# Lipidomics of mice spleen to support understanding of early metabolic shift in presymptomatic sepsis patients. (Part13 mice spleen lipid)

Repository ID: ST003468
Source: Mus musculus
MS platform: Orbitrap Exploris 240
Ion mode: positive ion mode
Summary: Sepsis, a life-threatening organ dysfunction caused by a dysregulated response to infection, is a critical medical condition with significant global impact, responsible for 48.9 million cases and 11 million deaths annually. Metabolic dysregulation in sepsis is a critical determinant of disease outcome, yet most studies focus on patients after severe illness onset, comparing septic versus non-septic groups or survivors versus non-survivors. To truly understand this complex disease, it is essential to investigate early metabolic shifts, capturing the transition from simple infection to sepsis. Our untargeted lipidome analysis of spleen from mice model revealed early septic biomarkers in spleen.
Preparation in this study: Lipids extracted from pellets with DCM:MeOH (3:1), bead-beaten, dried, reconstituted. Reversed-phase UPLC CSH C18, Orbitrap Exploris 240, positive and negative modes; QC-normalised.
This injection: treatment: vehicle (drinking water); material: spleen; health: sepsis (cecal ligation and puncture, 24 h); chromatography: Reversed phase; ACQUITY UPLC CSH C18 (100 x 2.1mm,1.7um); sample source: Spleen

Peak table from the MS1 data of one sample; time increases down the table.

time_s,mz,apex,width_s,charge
89,462.379,5.3e5,4,-
89,480.425,2.5e5,3,-
89,377.326,2.4e5,9,-
89,767.494,2.1e5,4,-
89,487.352,1.1e6,4,1
90,452.374,1.3e6,4,1
90,480.309,1.1e6,4,1
90,526.314,5.3e5,4,1
90,488.301,2.5e5,24,-
90,436.400,5.4e5,4,1
90,287.158,3.1e5,5,-
90,394.353,2.2e5,9,-
91,363.311,2.0e6,4,1
91,492.389,1.6e6,3,1
91,380.337,1.4e6,4,1
91,368.352,9.3e5,4,1
91,469.314,7.9e5,5,1
91,480.344,5.3e5,5,1
91,387.205,4.6e5,4,1
91,352.321,4.6e5,5,1
91,324.290,4.1e5,3,1
91,686.574,3.8e5,3,1
91,408.368,3.5e5,4,1
91,506.405,3.3e5,3,1
91,300.145,2.9e5,31,-
91,286.310,2.8e5,5,1
91,431.068,2.4e5,4,1
91,314.305,2.1e5,3,-
91,485.288,2.1e5,3,-
91,447.332,1.9e5,3,-
92,548.371,9.8e5,5,1
92,523.097,6.1e5,4,1
92,540.124,4.2e5,4,1
92,319.264,4.0e5,3,1
92,568.155,2.4e5,3,1
94,319.284,1.5e6,4,1
94,412.379,8.1e5,4,1
94,336.311,4.1e5,4,1
94,392.374,3.6e5,4,1
94,364.342,2.1e5,4,1
